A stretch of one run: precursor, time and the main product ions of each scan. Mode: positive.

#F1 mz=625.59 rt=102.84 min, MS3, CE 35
-----
371.2963 <0.033>
373.2839 <1.000>
391.0596 <0.245>
414.1479 <0.051>
-----

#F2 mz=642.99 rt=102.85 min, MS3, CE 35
-----
272.9099 <0.262>
409.1384 <0.531>
437.7122 <1.000>
-----

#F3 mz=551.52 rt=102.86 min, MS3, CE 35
-----
163.0708 <0.027>
167.1848 <0.043>
197.0758 <0.040>
225.3281 <0.029>
239.2427 <0.109>
251.2945 <0.028>
266.7783 <0.030>
295.2035 <0.083>
297.2416 <0.086>
299.4025 <0.908>
300.4352 <0.033>
313.4846 <0.053>
317.0759 <0.231>
339.2911 <0.046>
415.1638 <0.053>
425.2635 <0.032>
535.4939 <1.000>
536.7795 <0.073>
-----

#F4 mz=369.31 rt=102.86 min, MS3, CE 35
-----
118.7264 <0.066>
140.7945 <0.069>
182.9939 <0.054>
187.2082 <0.147>
253.3028 <0.071>
291.3320 <0.076>
299.4717 <0.063>
323.1694 <0.025>
341.1723 <0.132>
351.2838 <1.000>
-----

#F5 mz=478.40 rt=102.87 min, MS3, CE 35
-----
162.9497 <0.039>
180.8162 <0.023>
419.3637 <1.000>
-----

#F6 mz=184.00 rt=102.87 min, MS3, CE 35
-----
59.9594 <0.028>
70.9807 <0.038>
85.9381 <1.000>
124.9441 <0.510>
166.1339 <0.063>
-----

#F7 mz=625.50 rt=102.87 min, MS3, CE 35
-----
371.3984 <0.038>
373.2406 <1.000>
389.1535 <0.025>
390.9183 <0.240>
413.9298 <0.070>
-----

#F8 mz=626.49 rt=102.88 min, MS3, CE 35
-----
371.1377 <0.051>
373.2087 <1.000>
374.2599 <0.119>
389.3494 <0.029>
390.9525 <0.210>
392.0447 <0.048>
414.1484 <0.109>
-----

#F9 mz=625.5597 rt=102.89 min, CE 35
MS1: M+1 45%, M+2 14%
-----
239.1761 <0.046>
299.3434 <0.028>
309.2942 <0.027>
311.2878 <0.068>
327.2322 <0.045>
351.4021 <0.152>
369.3298 <0.417>
373.3547 <0.021>
467.4312 <0.041>
551.6076 <1.000>
568.8939 <0.251>
569.5112 <0.209>
572.4745 <0.041>
575.6409 <0.022>
589.3922 <0.200>
590.3030 <0.424>
606.6041 <0.031>
608.4210 <0.033>
-----

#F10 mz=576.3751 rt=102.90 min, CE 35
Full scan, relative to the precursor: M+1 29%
-----
275.1111 <0.187>
341.4154 <0.030>
441.3041 <1.000>
-----

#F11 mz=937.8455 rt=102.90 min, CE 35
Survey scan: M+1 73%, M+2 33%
-----
373.2233 <0.095>
374.3003 <0.030>
429.3922 <0.063>
446.9457 <0.023>
625.4667 <1.000>
626.5649 <0.625>
642.2906 <0.037>
642.9799 <0.176>
643.9331 <0.141>
666.0466 <0.061>
667.1758 <0.027>
863.8589 <0.074>
864.9927 <0.091>
-----

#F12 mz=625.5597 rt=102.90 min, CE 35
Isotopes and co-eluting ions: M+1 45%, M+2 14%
-----
292.9912 <0.069>
295.1837 <0.032>
311.2467 <0.137>
312.3207 <0.029>
315.3519 <0.021>
323.3326 <0.022>
351.3116 <0.324>
352.3893 <0.047>
369.2390 <0.673>
370.3026 <0.077>
373.1804 <0.020>
551.5568 <1.000>
552.6368 <0.616>
568.5273 <0.141>
569.2181 <0.401>
570.1694 <0.245>
591.1377 <0.075>
591.8762 <0.035>
607.2784 <0.028>
608.5251 <0.051>
-----

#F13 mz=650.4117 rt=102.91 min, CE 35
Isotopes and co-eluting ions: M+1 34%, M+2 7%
-----
597.4485 <0.336>
615.3172 <1.000>
-----

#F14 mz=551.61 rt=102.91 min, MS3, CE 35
-----
166.9586 <0.120>
185.2301 <0.048>
210.9757 <0.086>
225.3809 <0.029>
227.0565 <0.067>
279.1247 <0.107>
295.2823 <0.313>
297.3503 <0.099>
299.1714 <0.676>
313.1533 <0.133>
315.2806 <0.051>
317.3224 <1.000>
336.5092 <0.043>
470.8318 <0.035>
533.8083 <0.197>
535.6682 <0.896>
-----

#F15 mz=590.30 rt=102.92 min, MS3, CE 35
-----
234.3816 <0.064>
287.4987 <0.022>
288.2950 <0.025>
412.5897 <0.036>
572.3129 <1.000>
572.9641 <0.033>
-----

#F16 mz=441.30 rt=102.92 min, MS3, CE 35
-----
175.0359 <0.093>
267.1595 <0.021>
285.3431 <0.065>
341.3437 <1.000>
-----

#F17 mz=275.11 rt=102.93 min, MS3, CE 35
-----
100.8737 <0.036>
157.0262 <0.055>
175.0722 <1.000>
229.0826 <0.231>
257.1585 <0.675>
-----

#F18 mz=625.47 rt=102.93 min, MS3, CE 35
-----
195.8200 <0.022>
309.5706 <0.048>
373.3384 <1.000>
391.0414 <0.236>
414.3163 <0.212>
-----

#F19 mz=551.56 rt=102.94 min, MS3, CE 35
-----
190.9919 <0.061>
220.9211 <0.045>
295.2402 <0.145>
297.2303 <0.091>
299.3647 <0.889>
300.7449 <0.056>
312.9892 <0.178>
314.4142 <0.026>
317.2024 <0.280>
341.2806 <0.029>
351.2090 <0.029>
425.9099 <0.055>
471.2642 <0.048>
535.4992 <1.000>
536.6414 <0.037>
-----

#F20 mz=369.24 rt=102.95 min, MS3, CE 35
-----
134.8730 <0.060>
243.0039 <0.064>
263.4031 <0.085>
327.1422 <0.154>
351.3025 <1.000>
-----

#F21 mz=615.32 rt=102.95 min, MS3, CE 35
-----
231.0132 <0.037>
275.0066 <0.035>
331.1784 <0.097>
341.4309 <0.164>
441.3978 <1.000>
497.4464 <0.162>
515.5275 <0.057>
597.4792 <0.344>
-----

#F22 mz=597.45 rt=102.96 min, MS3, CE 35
-----
175.3535 <0.071>
229.0142 <0.251>
231.1218 <0.039>
257.2547 <0.124>
275.0401 <0.109>
285.2173 <0.033>
331.1714 <0.090>
341.4902 <0.515>
423.4951 <0.089>
441.4027 <1.000>
497.4449 <0.947>
569.2928 <0.917>
569.8973 <0.020>
579.2067 <0.054>
-----

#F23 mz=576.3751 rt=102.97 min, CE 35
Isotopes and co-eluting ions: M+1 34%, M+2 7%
-----
275.1387 <0.175>
341.3686 <0.045>
441.3052 <1.000>
-----

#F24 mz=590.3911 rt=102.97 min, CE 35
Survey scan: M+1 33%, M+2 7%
-----
257.0275 <0.022>
275.0583 <0.234>
441.3349 <1.000>
541.3831 <0.047>
559.1503 <0.024>
571.4180 <0.194>
572.3453 <0.100>
573.3841 <0.020>
-----

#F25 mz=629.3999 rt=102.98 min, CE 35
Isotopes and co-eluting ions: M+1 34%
-----
275.1552 <0.169>
289.0973 <0.143>
341.3235 <0.037>
441.3005 <1.000>
611.4214 <0.049>
-----

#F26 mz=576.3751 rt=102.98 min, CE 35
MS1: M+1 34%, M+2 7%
-----
275.0557 <0.215>
341.3077 <0.040>
441.3040 <1.000>
442.3066 <0.181>
-----

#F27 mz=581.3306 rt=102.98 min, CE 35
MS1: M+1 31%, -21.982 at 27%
-----
463.3284 <1.000>
-----

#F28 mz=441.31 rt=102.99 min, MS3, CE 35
-----
175.0760 <0.079>
267.1240 <0.022>
285.2774 <0.048>
341.3341 <1.000>
-----

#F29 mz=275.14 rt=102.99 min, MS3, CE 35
-----
100.9919 <0.041>
157.0667 <0.032>
174.9806 <1.000>
229.1011 <0.195>
257.0367 <0.623>
-----

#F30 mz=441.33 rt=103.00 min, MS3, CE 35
-----
156.6782 <0.040>
174.9605 <0.067>
285.3057 <0.063>
341.4281 <1.000>
-----

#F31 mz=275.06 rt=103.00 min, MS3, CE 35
-----
175.0362 <0.787>
229.1663 <0.183>
257.0929 <1.000>
-----

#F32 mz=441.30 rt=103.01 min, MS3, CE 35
-----
174.9729 <0.083>
267.2738 <0.028>
285.2391 <0.055>
341.4382 <1.000>
-----

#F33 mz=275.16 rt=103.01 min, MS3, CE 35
-----
100.9542 <0.107>
175.0531 <1.000>
229.0901 <0.323>
257.0902 <0.689>
-----

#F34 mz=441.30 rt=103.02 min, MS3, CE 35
-----
174.9434 <0.085>
267.1145 <0.032>
285.3492 <0.061>
341.3291 <1.000>
-----

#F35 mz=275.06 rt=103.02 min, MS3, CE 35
-----
100.8657 <0.047>
157.0659 <0.052>
175.0524 <1.000>
229.0419 <0.240>
257.0690 <0.619>
-----

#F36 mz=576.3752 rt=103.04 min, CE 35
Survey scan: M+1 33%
-----
275.1251 <0.185>
341.3919 <0.031>
441.3007 <1.000>
-----

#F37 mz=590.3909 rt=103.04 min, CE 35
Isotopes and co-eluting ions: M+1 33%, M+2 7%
-----
175.0889 <0.021>
275.1450 <0.185>
341.3401 <0.075>
370.8935 <0.021>
397.4318 <0.033>
441.3936 <1.000>
541.3785 <0.043>
558.9411 <0.072>
571.3730 <0.120>
572.4627 <0.065>
-----

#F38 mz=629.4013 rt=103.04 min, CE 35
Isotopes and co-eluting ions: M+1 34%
-----
275.0713 <0.161>
289.1890 <0.080>
341.3340 <0.030>
441.3371 <1.000>
611.5944 <0.039>
-----

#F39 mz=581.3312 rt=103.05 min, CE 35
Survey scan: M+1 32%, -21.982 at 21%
-----
463.3508 <1.000>
-----

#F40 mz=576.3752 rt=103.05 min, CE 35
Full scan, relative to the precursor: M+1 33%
-----
275.0942 <0.231>
276.0725 <0.032>
341.3709 <0.032>
441.3322 <1.000>
442.4164 <0.376>
-----

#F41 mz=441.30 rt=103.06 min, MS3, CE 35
-----
175.0489 <0.091>
267.1178 <0.030>
285.2605 <0.045>
341.3312 <1.000>
-----

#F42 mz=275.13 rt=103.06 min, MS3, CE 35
-----
100.9581 <0.022>
157.0219 <0.057>
174.9862 <1.000>
229.1068 <0.329>
257.0838 <0.784>
-----

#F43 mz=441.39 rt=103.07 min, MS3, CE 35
-----
174.9418 <0.125>
341.3435 <1.000>
-----

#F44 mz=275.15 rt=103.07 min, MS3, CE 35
-----
157.1671 <0.086>
175.0732 <0.713>
229.0995 <0.627>
256.9791 <1.000>
-----

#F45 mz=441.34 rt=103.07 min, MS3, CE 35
-----
175.0625 <0.068>
285.3070 <0.025>
341.3329 <1.000>
-----

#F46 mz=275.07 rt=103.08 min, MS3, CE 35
-----
175.0137 <1.000>
229.1903 <0.252>
257.0810 <0.751>
-----

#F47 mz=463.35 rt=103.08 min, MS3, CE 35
-----
140.9503 <0.777>
363.5603 <1.000>
-----

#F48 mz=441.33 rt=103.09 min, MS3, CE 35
-----
174.9947 <0.097>
285.3793 <0.059>
341.3300 <1.000>
-----

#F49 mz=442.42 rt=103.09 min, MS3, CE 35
-----
136.8945 <0.025>
175.0052 <0.090>
176.1668 <0.030>
268.3114 <0.047>
286.3835 <0.063>
341.5711 <0.351>
342.4156 <1.000>
-----

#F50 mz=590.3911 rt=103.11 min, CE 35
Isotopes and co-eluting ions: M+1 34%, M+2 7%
-----
172.9883 <0.020>
175.1171 <0.026>
275.0118 <0.171>
341.3317 <0.056>
441.3394 <1.000>
541.1107 <0.030>
559.2811 <0.045>
571.4881 <0.078>
572.3709 <0.033>
573.4291 <0.025>
-----

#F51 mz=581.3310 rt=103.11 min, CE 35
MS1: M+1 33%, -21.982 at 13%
-----
463.3713 <1.000>
-----

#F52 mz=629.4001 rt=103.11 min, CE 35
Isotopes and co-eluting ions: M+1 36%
-----
275.1496 <0.198>
289.0866 <0.099>
341.3333 <0.032>
441.3846 <1.000>
489.2719 <0.020>
611.4472 <0.127>
-----

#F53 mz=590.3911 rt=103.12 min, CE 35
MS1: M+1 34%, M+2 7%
-----
275.0989 <0.236>
276.1277 <0.024>
441.3229 <1.000>
442.2458 <0.249>
559.0737 <0.058>
572.3959 <0.022>
573.3956 <0.074>
574.2661 <0.047>
-----

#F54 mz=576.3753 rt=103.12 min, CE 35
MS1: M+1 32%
-----
275.0778 <0.263>
276.1451 <0.047>
341.3106 <0.057>
441.3349 <1.000>
442.3058 <0.415>
-----

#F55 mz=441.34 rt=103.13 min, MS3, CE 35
-----
175.0496 <0.048>
285.2006 <0.043>
330.3160 <0.023>
341.3258 <1.000>
-----

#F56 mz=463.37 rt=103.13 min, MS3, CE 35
-----
363.1500 <1.000>
-----

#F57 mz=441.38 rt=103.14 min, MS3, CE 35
-----
175.0388 <0.104>
267.1693 <0.021>
285.2980 <0.050>
341.4116 <1.000>
-----

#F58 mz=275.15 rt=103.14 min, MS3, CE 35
-----
146.4222 <0.065>
174.8989 <1.000>
228.8760 <0.372>
257.0226 <0.557>
-----

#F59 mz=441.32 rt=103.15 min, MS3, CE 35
-----
164.8085 <0.024>
175.0615 <0.099>
249.1332 <0.029>
267.1241 <0.101>
285.4939 <0.117>
341.4294 <1.000>
-----

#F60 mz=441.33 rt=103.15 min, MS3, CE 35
-----
175.1022 <0.093>
267.3517 <0.057>
285.3686 <0.052>
341.3305 <1.000>
-----

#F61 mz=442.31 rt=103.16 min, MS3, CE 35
-----
175.1504 <0.170>
285.3465 <0.044>
286.4612 <0.051>
341.3602 <0.144>
342.3449 <1.000>
-----

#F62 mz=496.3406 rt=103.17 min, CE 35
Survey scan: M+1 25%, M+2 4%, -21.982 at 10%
-----
184.0613 <0.849>
478.3842 <1.000>
-----

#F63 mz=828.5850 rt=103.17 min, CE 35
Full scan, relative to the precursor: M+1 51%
-----
317.3126 <0.193>
409.4040 <0.172>
469.0552 <0.219>
495.5276 <0.345>
496.5046 <0.663>
515.5251 <0.164>
522.5294 <0.417>
523.5732 <0.224>
524.5330 <0.414>
535.3835 <1.000>
543.6271 <0.218>
549.4994 <0.765>
552.6884 <0.307>
578.6343 <0.391>
599.4150 <0.489>
610.4465 <0.207>
633.5850 <0.195>
661.6617 <0.219>
777.9158 <0.231>
778.6071 <0.832>
809.4431 <0.534>
810.5663 <0.319>
-----

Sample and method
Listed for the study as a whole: food metagenome, blank sample
MS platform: LTQ-FT (Thermo Fisher Scientific)
Sample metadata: organism: food metagenome; food: Bread
Project: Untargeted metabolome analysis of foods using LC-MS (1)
